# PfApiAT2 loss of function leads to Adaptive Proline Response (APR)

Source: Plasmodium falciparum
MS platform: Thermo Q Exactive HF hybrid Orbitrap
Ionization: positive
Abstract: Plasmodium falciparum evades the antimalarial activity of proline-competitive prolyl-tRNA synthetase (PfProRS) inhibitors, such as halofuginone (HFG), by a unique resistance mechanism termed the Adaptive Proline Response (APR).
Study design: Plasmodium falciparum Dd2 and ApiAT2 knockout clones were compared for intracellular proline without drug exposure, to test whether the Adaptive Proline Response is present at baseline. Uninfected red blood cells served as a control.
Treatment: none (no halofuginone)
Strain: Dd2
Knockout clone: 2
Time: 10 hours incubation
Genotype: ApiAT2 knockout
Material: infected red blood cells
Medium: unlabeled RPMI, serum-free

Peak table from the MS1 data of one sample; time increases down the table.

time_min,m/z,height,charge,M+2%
8.25,180.904,2.5e5,-,-
8.26,434.124,2.2e6,-,-
8.26,154.026,1.6e6,-,-
8.26,142.948,7.3e5,-,-
8.26,412.142,6.8e5,-,-
8.26,571.169,6.6e5,1,-
8.26,381.040,3.0e5,-,-
8.26,258.011,2.7e5,-,-
8.26,214.079,3.0e5,-,-
8.27,117.068,2.0e6,1,-
8.27,117.076,6.6e5,-,-
8.27,583.125,3.6e5,-,-
8.27,117.077,5.2e5,-,-
8.27,435.127,3.1e5,-,-
8.27,194.154,2.7e5,-,-
8.28,241.095,5.4e5,-,-
8.28,225.120,4.1e5,-,-
8.28,271.089,3.6e5,-,-
8.28,368.116,8.6e5,1,-
8.28,217.118,3.9e5,-,-
8.28,163.071,3.5e5,-,-
8.28,505.161,3.4e5,-,-
8.28,384.090,2.8e5,-,-
8.29,385.128,8.1e5,1,-
8.29,354.095,3.4e5,-,-
8.30,231.071,1.9e6,1,-
8.30,247.045,8.0e5,-,-
8.31,123.081,4.6e5,-,-
8.31,212.074,3.1e5,-,-
8.31,214.079,3.7e5,-,-
8.31,214.081,3.1e5,-,-
8.32,75.100,5.6e5,-,-
8.32,263.019,3.3e5,-,-
8.32,186.112,2.0e6,-,-
8.32,439.153,1.1e6,1,-
8.32,210.093,6.2e5,-,-
8.32,131.162,4.0e5,-,-
8.32,225.063,1.5e6,-,-
8.32,123.081,5.4e5,-,-
8.32,234.108,3.6e5,-,-
8.33,249.173,1.4e6,-,-
8.33,90.977,4.2e5,-,-
8.33,214.100,2.9e5,-,-
8.33,188.105,9.2e5,-,-
8.33,146.165,7.0e5,-,-
8.33,217.107,3.5e5,-,-
8.34,455.127,7.5e5,1,-
8.34,417.171,4.8e5,-,-
8.34,647.234,3.1e5,-,-
8.34,471.101,3.0e5,-,-
8.34,206.140,1.9e6,1,-
8.34,165.113,6.1e5,-,-
8.34,186.213,3.8e5,-,-
8.35,268.051,8.9e5,-,-
8.35,118.123,5.3e5,-,-
8.36,132.077,2.2e6,-,-
8.36,118.086,5.4e5,-,-
8.36,230.139,2.8e5,-,-
8.36,230.095,7.4e5,-,-
8.36,125.084,6.0e5,-,-
8.36,393.306,3.8e5,-,-
8.36,126.128,2.4e5,-,-
8.37,186.230,3.9e5,-,-
8.37,83.060,3.8e5,-,-
8.38,190.107,9.4e5,-,-
8.38,186.213,3.6e5,-,-
8.38,130.123,2.4e5,-,-
8.39,248.123,3.4e5,-,-
8.39,197.173,2.7e5,-,-
8.39,293.206,4.3e5,-,-
8.39,306.129,3.3e5,-,-
8.40,243.183,1.8e6,-,-
8.40,77.038,2.7e5,-,-
8.42,245.180,6.8e5,-,-
8.42,207.206,1.8e6,1,-
8.43,103.798,2.5e5,-,-
8.44,423.316,3.4e5,-,-
8.44,303.137,2.7e5,-,-
8.44,176.040,2.8e5,-,-
8.45,329.181,6.6e5,-,-
8.45,302.134,1.9e6,-,-
8.46,285.128,7.9e5,-,-
8.46,263.146,7.7e5,-,-
8.46,318.165,5.9e5,-,-
8.46,324.116,2.7e5,-,-
8.46,187.218,2.6e5,-,-
8.46,102.092,3.4e5,-,-
8.47,136.048,1.9e6,-,-
8.47,152.022,6.3e5,-,-
8.47,449.623,2.9e5,-,-
8.47,90.055,1.1e6,-,-
8.48,343.197,1.7e6,1,-
8.48,133.074,9.6e5,-,-
8.48,114.066,3.7e5,-,-
8.48,365.179,2.5e5,-,-
8.48,414.234,2.5e5,-,-
8.49,102.128,1.5e6,-,-
8.49,186.213,4.2e5,-,-
8.50,159.076,3.1e5,-,-
8.50,88.039,2.4e5,-,-
8.51,176.103,3.5e5,-,-
8.51,275.103,2.6e5,-,-
8.51,144.982,1.4e6,-,-
8.51,253.121,1.1e6,1,-
8.52,213.048,6.7e5,-,-
8.52,170.092,4.6e5,-,-
8.52,186.213,4.6e5,-,-
8.52,291.077,4.4e5,-,-
8.53,173.055,8.4e5,-,-
8.53,156.029,4.4e5,-,-
8.54,123.081,6.6e5,-,-
8.54,83.060,4.5e5,-,-
8.55,132.077,1.3e6,-,-
8.55,146.980,6.5e5,-,-
8.55,192.069,2.6e5,-,-
8.56,182.079,8.8e5,1,-
8.56,464.299,3.8e5,3,-
8.57,198.052,2.5e6,1,6
8.57,118.086,1.0e6,-,-
8.57,102.128,1.6e6,-,-
8.57,144.982,1.3e6,-,-
8.57,219.145,1.1e6,1,-
8.57,70.065,3.4e5,-,-
8.57,140.961,2.4e5,-,-
8.57,105.110,1.3e6,-,-
8.57,187.218,2.7e5,-,-
8.58,146.165,1.2e6,-,-
8.58,118.086,9.5e5,-,-
8.58,216.063,6.0e5,1,-
8.59,116.071,2.5e6,-,-
8.59,261.087,2.5e5,-,-
8.60,203.102,9.4e5,1,-
8.60,165.113,3.5e5,1,-
8.60,118.086,1.1e6,1,-
8.61,118.065,7.4e5,-,-
8.61,163.123,5.6e5,1,-
8.61,104.071,2.7e5,-,-
8.62,173.092,2.4e6,1,-
8.62,163.133,1.8e6,-,-
8.62,118.086,1.1e6,1,-
8.62,70.065,3.3e5,1,-
8.62,214.098,3.1e5,-,-
8.63,184.985,1.6e6,1,38
8.63,239.106,1.6e6,-,-
8.63,161.969,5.2e5,-,-
8.63,186.214,4.2e5,-,-
8.63,226.012,2.6e5,-,-
8.64,248.087,9.6e5,-,-
8.64,143.959,8.8e5,-,-
8.64,123.081,6.7e5,-,-
8.64,139.988,5.5e5,-,-
8.64,140.996,4.8e5,-,-
8.65,440.138,2.7e5,2,-
8.65,118.086,1.1e6,-,-
8.65,145.954,3.5e5,-,-
8.66,255.100,3.4e5,-,-
8.66,276.155,2.7e5,1,-
8.68,129.020,6.9e5,-,-
8.68,186.213,4.3e5,-,-
8.68,359.155,4.2e5,1,-
8.68,181.988,3.1e5,-,-
8.68,102.128,1.5e6,-,-
8.68,130.017,7.9e5,-,-
8.70,118.065,7.3e5,-,-
8.70,187.218,2.6e5,-,-
8.70,112.006,1.4e6,-,-
8.71,301.150,4.6e5,-,-
8.71,478.974,3.9e5,3,-
8.72,100.024,4.7e5,-,-
8.72,130.023,2.4e5,-,-
8.73,223.989,1.4e6,1,29
8.73,146.980,6.2e5,-,-
8.73,153.039,3.4e5,-,-
8.73,141.006,3.2e5,-,-
8.74,82.537,1.4e6,-,-
8.74,148.027,3.0e5,-,-
8.74,94.045,1.5e6,-,-
8.74,95.044,2.5e5,-,-
8.74,355.979,2.4e5,-,-
8.75,124.087,2.2e6,-,-
8.75,82.014,1.0e6,-,-
8.75,268.960,7.5e5,-,-
8.75,123.081,7.2e5,1,-
8.75,123.041,6.0e5,1,14
8.75,186.230,5.9e5,-,-
8.75,179.990,4.7e5,1,-
8.75,291.976,4.6e5,-,-
8.75,218.983,4.0e5,-,-
8.75,412.710,3.6e5,2,-
8.75,230.139,2.8e5,-,-
8.75,286.958,2.3e5,-,-
8.75,146.030,1.6e6,1,-
8.75,192.062,1.5e6,1,-
8.75,144.982,1.4e6,-,-
8.75,118.065,7.9e5,-,-
8.75,202.144,6.6e5,1,-
8.75,203.007,5.9e5,-,-
8.75,186.213,5.3e5,-,-
8.75,285.334,2.7e5,-,-
8.75,129.066,5.7e5,-,-
